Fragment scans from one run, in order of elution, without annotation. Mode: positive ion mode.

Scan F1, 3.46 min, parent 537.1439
over 70%: 223.0270,241.0383,205.0169
30 to 70%: 371.0801
10 to 30%: 181.0480,283.1492,389.0924,281.1361,307.1140,259.0472,206.0197,187.0067
up to 10%: 242.0413,372.0836,251.1242,224.0308,309.1312,390.0937,120.0791,476.2155,182.0515,129.1041,309.1679,279.1218,363.1276,307.1492,477.2111,136.0741

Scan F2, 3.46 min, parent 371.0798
over 70%: 223.0269,205.0164
30 to 70%: 241.0372,187.0058,369.1872
up to 10%: 86.0956,224.0304,196.1449,259.0459,242.0406,120.0775,84.0434,84.0809,110.0697,136.0785,206.0194,129.1008,163.0101,149.0593,179.0357

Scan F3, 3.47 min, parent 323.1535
over 70%: 124.0746
10 to 30%: 136.0736,122.0589,164.0701,125.0779
up to 10%: 305.1356,96.0791,138.0912,246.1118,182.0797,120.0794,321.1282,165.0528,181.0518,150.0528,106.0646,137.0607,81.0560,260.1262,243.1171,306.1371

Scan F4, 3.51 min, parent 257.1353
over 70%: 240.1947
30 to 70%: 222.1839
10 to 30%: 241.1988
up to 10%: 95.0839,109.0997,178.0234,179.0264,223.1874,121.1025,105.0682,140.0461,111.0794,131.0820,107.0846,123.0773,93.0685,109.0664,237.0403,70.0641,123.1135,149.0994,205.0716,151.0388

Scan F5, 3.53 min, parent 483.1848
over 70%: 483.1844
10 to 30%: 137.0591
up to 10%: 265.0851,297.1116,120.0794,285.1137,86.0957,136.0723,129.0998,481.2335,84.0793,110.0691,140.0695,268.1000,307.1158,481.1647,72.0824,480.2742,309.1374,301.0775,351.1476,152.0701,225.0876,239.1276,159.0884,161.0630,197.0915,233.0892

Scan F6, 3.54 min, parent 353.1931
over 70%: 353.1930
30 to 70%: 351.1810
10 to 30%: 351.1400
up to 10%: 95.0841,120.0815,152.0684,337.1636,150.0534,225.0879,181.0827,136.0733,165.0573,241.1134,231.0564,309.1327,163.0842,166.0859,110.0692,123.0438,223.0981,180.0621,261.1075,203.1021,84.0800,263.0975,336.1502,135.0447,215.0682

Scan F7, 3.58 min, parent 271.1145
over 70%: 215.1274
10 to 30%: 271.1143,125.0957,247.0258,229.0133,107.0846,103.0518,105.0688,135.0774,167.1075,84.0782,165.0702,195.0298
up to 10%: 159.0803,112.0873,117.0678,120.0780,211.0052,269.1293,119.0468,99.0382,231.0524,111.0784,97.1007,180.0314,126.0918,131.0528,199.1092

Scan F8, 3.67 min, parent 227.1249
over 70%: 121.1001
30 to 70%: 163.1112
10 to 30%: 93.0697,119.0849,135.1163,145.0997,149.0951,131.0855,91.0535,107.0857,167.0213,166.0242,225.0389,105.0704
up to 10%: 117.0693,109.0636,227.1244,97.0643,164.1121,123.0437,81.0690,167.1016,133.1021,121.0610,135.0808,79.0538,123.0804,165.0197

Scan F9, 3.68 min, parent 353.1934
over 70%: 353.1930
10 to 30%: 351.1762,167.0691,351.1416,122.0963,146.0594,237.1598
up to 10%: 150.0897,158.9934,176.0690,98.9753,152.0700,192.0639,132.0774,147.0746,161.0953,107.0465,123.0443,136.0638,209.1620,177.0107,84.0804,335.1819,181.0882,205.0845,163.0724,193.0769,165.0515

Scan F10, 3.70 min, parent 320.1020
over 70%: 164.0697
30 to 70%: 136.0743
10 to 30%: 124.0749,159.0908,182.0809,132.0796
up to 10%: 144.0800,167.0681,170.0609,188.0706,142.0657,106.0645,130.0627,86.0947,305.1341

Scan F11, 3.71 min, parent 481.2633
over 70%: 481.2627
10 to 30%: 120.0792,267.1559,86.0970,110.0694,129.1020,237.1194,124.0375,268.0806,140.0707,136.0750,167.0669
up to 10%: 479.2176,265.1037,251.1245,183.1468,227.1241,251.0811,478.2260,197.0988,130.0884,265.1389,267.1192,139.0395,130.0613,220.0281,84.0796,133.0608

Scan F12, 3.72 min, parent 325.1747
over 70%: 164.0696
30 to 70%: 136.0747
10 to 30%: 124.0742,182.0804
up to 10%: 165.0725,323.1459,137.0775

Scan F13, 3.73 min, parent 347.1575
over 70%: 204.0628,345.1404,347.1577
10 to 30%: 267.1054,249.0976,221.1030,86.0948,110.0708,153.0544,125.0584,129.0996,181.0477,205.0660,268.1128
up to 10%: 146.0580,117.0687,120.0790,207.0483,239.1163,176.0798,93.0326,137.0600,84.0791,98.9753,136.0744,147.0419,135.0796,166.0839

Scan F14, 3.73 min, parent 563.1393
over 70%: 215.1383
30 to 70%: 563.1375,323.1481,136.0748,267.1583,321.1320,249.1598
10 to 30%: 277.1538,182.0814,291.1231,281.1330,307.1530,216.1427,86.0944,181.0501,305.1328,164.0706,365.0837,345.1371,286.1758,257.0907,265.1045,278.1518,159.0906
up to 10%: 347.1561,321.1656,232.0726,337.1217

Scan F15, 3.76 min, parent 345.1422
over 70%: 86.0954,204.0619
30 to 70%: 185.1640,181.0486,345.1414,72.0806
10 to 30%: 231.1727,137.0575,140.0459,129.1024,123.0817,135.0807,164.0743,148.0728,302.2249,186.1678
up to 10%: 161.0953,87.1010,143.1172,188.0801,125.0567,123.0418,119.0840,153.0561,175.0781,136.0748,229.0739,245.1861

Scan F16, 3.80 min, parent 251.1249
over 70%: 186.0901
30 to 70%: 251.1230
10 to 30%: 91.0519,119.0849,103.0533,184.0756,129.0695,143.0739,187.0928,145.0991,204.0735,158.0960,105.0680,130.0683,120.0802
up to 10%: 107.0484,249.1132,203.0674,144.0581,159.0810,175.1122,95.0865,144.0789,161.0926,131.0652,147.1187,234.1445,166.0535

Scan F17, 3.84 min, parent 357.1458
over 70%: 357.1450
10 to 30%: 227.0809
up to 10%: 162.0644,339.1361,283.0689,355.1758,355.2031,137.0571,161.0588,165.0908,327.0862,237.0626,138.0538,151.0761,181.0485,301.1165,110.0716,130.0403,182.0548,229.0785,129.1012,95.0500,228.0856,120.0782,141.0522,354.1986,128.0666,210.0580

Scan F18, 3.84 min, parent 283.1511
over 70%: 181.0485
30 to 70%: 283.1490
10 to 30%: 123.0415,265.1419,110.9730,281.1373,201.0072,98.9735,133.0986,219.0163,237.0275,128.9855,137.0588,208.0385
up to 10%: 145.1008,153.0533,181.9881,97.0637,200.0005,146.9967,182.0518,107.0487,84.0801,107.0849,70.0639,159.1123,157.1064,101.0577

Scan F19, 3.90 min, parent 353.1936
over 70%: 353.1942
30 to 70%: 351.1776
10 to 30%: 120.0795
up to 10%: 351.1424,86.0951,194.0813,210.1119,167.0685,166.0838,195.0643,137.0571,337.1630,123.0439,146.0589,129.1017,152.0726,333.1660,261.1000,278.1135,192.0985,151.0362,159.1107,212.0894,135.0795,121.0861,144.0811,164.0701,157.1306

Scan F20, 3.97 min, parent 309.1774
over 70%: 164.0699,136.0742
30 to 70%: 138.0906,126.0907,166.0853,139.0488
10 to 30%: 83.0848,291.1689,307.1507,152.0690,291.1335,257.0942
up to 10%: 233.0728,121.0387,139.0942,165.0743,307.1172,122.0579,225.0873,148.0758,124.0761,107.0846,249.0892,105.0674,239.0865,137.0566,231.0809,187.0714

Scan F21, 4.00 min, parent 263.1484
over 70%: 97.1004,125.0955
30 to 70%: 83.0852,171.1011
10 to 30%: 227.1268,107.0848,189.1113,135.0795,81.0690,136.0613,245.1374,93.0693
up to 10%: 83.0489,126.0966,143.1048,109.1001,172.1050,91.0535,117.0680,249.1463,98.1078,105.0715,79.0545,69.0686,111.0789,153.0902,151.0064

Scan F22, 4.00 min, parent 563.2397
over 70%: 301.0965,319.1065
10 to 30%: 263.0814,245.0697,227.0581,285.1324,305.1364,320.1120,267.1571,563.2409
up to 10%: 215.1373,347.1583,291.1192,159.0890,302.0959,120.0811,293.1372,86.0958,182.0803,164.0667,321.1374,307.1143,323.1487,175.0679,292.1251,157.0967,303.1385,561.3340

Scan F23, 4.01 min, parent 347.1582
over 70%: 347.1580
30 to 70%: 204.0632,245.0692
10 to 30%: 227.0587,263.0792,319.1068,209.0498,301.0948
up to 10%: 148.0726,137.0595,136.0704,181.0465,120.0807,175.0846,91.0537,191.0388,246.0733,228.0615,264.0819,173.1328,127.0748,206.0773,210.0527,151.0437,132.0831,84.0788,329.1402,167.0699

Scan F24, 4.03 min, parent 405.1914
over 70%: 167.0688
10 to 30%: 389.1951,161.0569,168.0719,193.0838,123.0437,130.0639,151.0379,86.0948
up to 10%: 175.0806,163.0715,107.0489,391.2143,248.1473,187.0737,327.0942,269.0767,283.1428,143.1172,109.0637,145.0638,191.0714,229.0743,97.0622,131.0505,194.0788,120.0790,136.0714

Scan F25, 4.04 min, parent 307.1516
over 70%: 307.1518
up to 10%: 289.1408,305.1363,167.0704,181.0485,151.0387,290.1420,135.0775,120.0828,107.0478,148.0712,211.0788,119.0848,79.0551,81.0702,163.0735,223.1336,93.0703,164.0719,209.1183,107.0819,180.1028,173.0613,305.0646,181.1222,211.0604,95.0851,135.1150

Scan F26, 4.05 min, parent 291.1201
over 70%: 291.1202
up to 10%: 136.0606,137.0450,201.0053,230.1536,107.0487,235.0752,149.0961,160.9897,84.0796,197.1348,215.0949,289.1093,120.0786,171.1031,152.0408,202.1094,271.1324

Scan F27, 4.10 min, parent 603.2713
over 70%: 415.1650
30 to 70%: 263.0802,245.0696
10 to 30%: 227.0589,416.1684
up to 10%: 264.0843,246.0734,433.1759,417.1710

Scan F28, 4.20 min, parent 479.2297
over 70%: 107.0489
10 to 30%: 187.1111,133.0630,147.0783,120.0794,477.2084,108.0516
up to 10%: 477.2521,295.1516,173.0579,145.0637,136.0744,279.1297,161.0935,307.1444,299.1429,166.0857,267.1194,149.0587,175.1132,281.1377,309.1308,261.1231,285.0604,181.0503,297.1510,371.2101,341.1446

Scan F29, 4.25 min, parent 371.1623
over 70%: 371.1619
30 to 70%: 181.0493,208.0973
10 to 30%: 166.0846,153.0537,241.0971
up to 10%: 209.0953,181.0862,353.1512,369.2235,138.0546,297.0897,369.1903,227.0933,152.0703,167.0675,226.1049,199.0618,139.0388,180.0997,125.0587,210.0844,182.0557,133.0993,368.2081,151.0357,154.0586,110.0709

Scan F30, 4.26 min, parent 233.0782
over 70%: 233.0789
30 to 70%: 160.9904
10 to 30%: 178.9987,105.0329,197.0137,215.0237,161.9916
up to 10%: 217.0220,106.0349,129.0690,216.0287,198.0167,145.0163,147.0337,128.0642,130.0742,162.0654,105.0694,143.0873,149.0631,163.0266,141.0689,93.0652,144.0800,84.9601,147.0828,159.0751,187.1104

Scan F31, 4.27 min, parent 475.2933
over 70%: 229.1543,263.1249
30 to 70%: 120.0800,233.0775,267.1560,265.1415
10 to 30%: 219.1497,70.0650,264.1288,260.1487,230.1573,181.0481
up to 10%: 136.0755,149.0598,267.1167,217.1348,130.0836,180.1038,84.0800,71.0679,150.0655,334.1308,86.0941,105.0338,239.1438,473.2926,247.1404,473.2308

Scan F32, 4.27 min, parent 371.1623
over 70%: 208.0965
30 to 70%: 371.1625,166.0864,181.0487
10 to 30%: 204.0623,369.2190,241.0973,138.0542,209.0963,226.1065,153.0548,209.0848
up to 10%: 180.1002,180.0628,167.0867,206.0424,368.2141,167.0735,197.0124,227.1075,110.0587,107.0842,215.0209,137.0596,178.9993,353.1581,181.0879,105.0320

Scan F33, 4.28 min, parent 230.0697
over 70%: 105.0330
30 to 70%: 149.0589,160.9904,179.0014,197.0123,215.0237
10 to 30%: 77.0381
up to 10%: 147.9844,145.0165,165.9928,95.0472,100.9891,117.0007,180.0046,161.9937,106.0359,163.0279,184.0029,150.0630

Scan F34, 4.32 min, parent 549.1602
over 70%: 549.1592
10 to 30%: 337.1632,337.1998,233.0774,181.0488
up to 10%: 339.1774,180.1015,86.0963,395.1522,129.1036,339.1394,337.1243,367.1743,126.0934,123.0421,185.0817,267.0901,365.0854,319.1567,515.1652,111.0830,164.0678,547.2503,215.1387,349.1347,201.1243,156.0757,198.0889

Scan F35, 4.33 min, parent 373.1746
over 70%: 137.0588
30 to 70%: 327.1234,219.0648
10 to 30%: 191.0695,285.1132,203.0694
up to 10%: 309.1122,337.1076,138.0621,373.1723,295.0938,204.0640,328.1253,355.1174,253.0853,267.0996,161.0577,221.0587,294.0910,220.0651,229.0738,247.0857

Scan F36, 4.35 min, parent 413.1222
over 70%: 411.2356,413.1205
30 to 70%: 411.2030,410.3058
10 to 30%: 270.2048,391.0920,410.2206,167.0687,227.0781,301.1000,410.2673,181.0546,131.0834,123.0815,133.1011,373.0851,164.0686,166.0824,133.0633,331.0754,283.0838,124.0743,95.0835,107.0826,119.0856,153.0915,194.0812,291.0966

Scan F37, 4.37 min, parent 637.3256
over 70%: 344.1732
30 to 70%: 637.3255,343.1663
10 to 30%: 469.2574,345.1767,512.2417
up to 10%: 510.2253,470.2613,513.2443,468.2520,346.1781,335.1830,635.3090

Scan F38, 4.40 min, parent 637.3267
over 70%: 344.1744
30 to 70%: 637.3241,343.1652
10 to 30%: 634.3613,335.1841,305.1480,323.1479,345.1750,510.2272,351.1792,421.1660,387.2157,287.1373,635.3065,355.1199,120.0819,512.2402,457.1857,386.2064,159.0907,447.0910,140.0696,321.1654,323.1839,439.1767,413.1193,336.0865,223.1081

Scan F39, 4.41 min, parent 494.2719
over 70%: 494.2716
10 to 30%: 491.2536
up to 10%: 120.0791,267.1529,150.0893,86.0973,265.1350,249.1490,475.2317,492.3125,140.0684,110.0675,131.0856,233.0779,187.1425,379.1758,492.2647,163.0725,137.0567,229.1526,373.1751,81.0330,257.1110,162.0921,123.0420,161.0598,168.1006,147.0753

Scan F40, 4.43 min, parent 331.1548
over 70%: 257.1299
30 to 70%: 285.1228,229.1325,137.0584
10 to 30%: 212.1043,331.1505,227.1073,243.1149,151.0743,91.0534,255.1040,195.0793,303.1353,253.1221,157.0623,242.1064,214.1161,167.0829,135.0784,125.0599,189.0918,163.0760,197.0592,227.0760,215.0785
up to 10%: 81.0704,93.0682,121.0988

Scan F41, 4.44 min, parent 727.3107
over 70%: 303.0863
10 to 30%: 468.1668,304.0895,600.2116,180.1016
up to 10%: 151.0380,351.2150,316.1171,303.1686,311.0832,293.1863,335.1829,367.2075,341.1456,469.1696,351.1758,419.2075

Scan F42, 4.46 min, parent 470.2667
over 70%: 345.1819
30 to 70%: 470.2662
10 to 30%: 156.0761,346.1852,467.2630,166.0850,110.0699
up to 10%: 468.2680,344.1756,123.0440,126.0906,468.3088,285.1580,181.0488,180.1026,178.0870

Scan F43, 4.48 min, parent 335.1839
over 70%: 335.1825
10 to 30%: 107.0487
up to 10%: 207.1148,333.1673,252.0560,234.0435,333.0632,187.1101,208.1183,241.0974,133.0645,333.1331,178.0647,137.0586,181.0491,164.1081,177.0889,150.0899,257.1333,111.0799,120.0803,317.1738,167.0701,216.0364,286.1775,105.0698,145.0988,225.0457

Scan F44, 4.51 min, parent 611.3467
over 70%: 468.2513
30 to 70%: 593.3361,344.1740,469.2547
10 to 30%: 594.3398,343.1660,301.1553
up to 10%: 345.1774,611.3447,470.2603,329.1508,595.3411,180.1010,486.2610

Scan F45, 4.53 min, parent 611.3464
over 70%: 468.2516
30 to 70%: 593.3359,344.1734,469.2556
10 to 30%: 594.3392,343.1664,301.1552
up to 10%: 345.1775,611.3468,329.1508,470.2606,180.1018,595.3397,609.3250,289.1557,466.2347,194.0811,126.0900,467.2441

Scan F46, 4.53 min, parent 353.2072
over 70%: 164.0697
30 to 70%: 136.0749
10 to 30%: 351.2149,182.0807
up to 10%: 165.0731,351.1794

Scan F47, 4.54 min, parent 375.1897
over 70%: 204.0627,375.1889
10 to 30%: 205.0676,373.1728
up to 10%: 206.0417,148.0716,329.1502,151.0394,263.1269,373.1279,251.0691

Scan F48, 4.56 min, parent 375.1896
over 70%: 375.1898,204.0623
10 to 30%: 373.1705
up to 10%: 148.0725,263.1256,305.1415,137.0582,232.0984,121.1016,178.0608,301.1410,151.0381,206.0411,141.0530,161.0602,173.0980,129.0696,215.0580,133.1003,147.1154,251.0669,149.0947,205.0654,253.0796,221.0781,165.0898,123.1140,357.1795

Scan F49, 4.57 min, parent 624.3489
over 70%: 622.0314
10 to 30%: 466.2356,467.2411,540.0070
up to 10%: 591.3199,468.2498,477.9923,558.0193

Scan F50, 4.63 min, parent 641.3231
over 70%: 472.2467
30 to 70%: 346.1535,347.1605
10 to 30%: 473.2498,641.3240,345.1472,471.2397
up to 10%: 344.1713,348.1639,412.2249,638.3032,329.1510,639.3018,287.1394,166.0850,513.2190,514.2180,516.2430,474.2478,593.3392,482.2337,631.2919,335.1860,120.0792,515.2428,389.1688,180.1016,355.1726

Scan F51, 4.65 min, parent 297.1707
over 70%: 285.1609
30 to 70%: 211.1227
10 to 30%: 164.0706,271.1439,126.0912,225.1387,270.1366,286.1653,212.1295,283.1436,136.0751,83.0850,110.0596,125.0833,269.1298,124.0749,180.1011
up to 10%: 226.1439,284.1500,166.0844,272.1485,120.0800,213.1370,239.1549,224.1296,179.0928,265.1353,162.0901

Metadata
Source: Homo sapiens
Instrument: maXis
Preparation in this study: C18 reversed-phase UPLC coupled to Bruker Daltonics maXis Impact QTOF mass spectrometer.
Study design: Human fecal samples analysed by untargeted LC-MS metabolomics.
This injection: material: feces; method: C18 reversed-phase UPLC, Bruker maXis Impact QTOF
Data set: ONR - Human- QTOF
Repository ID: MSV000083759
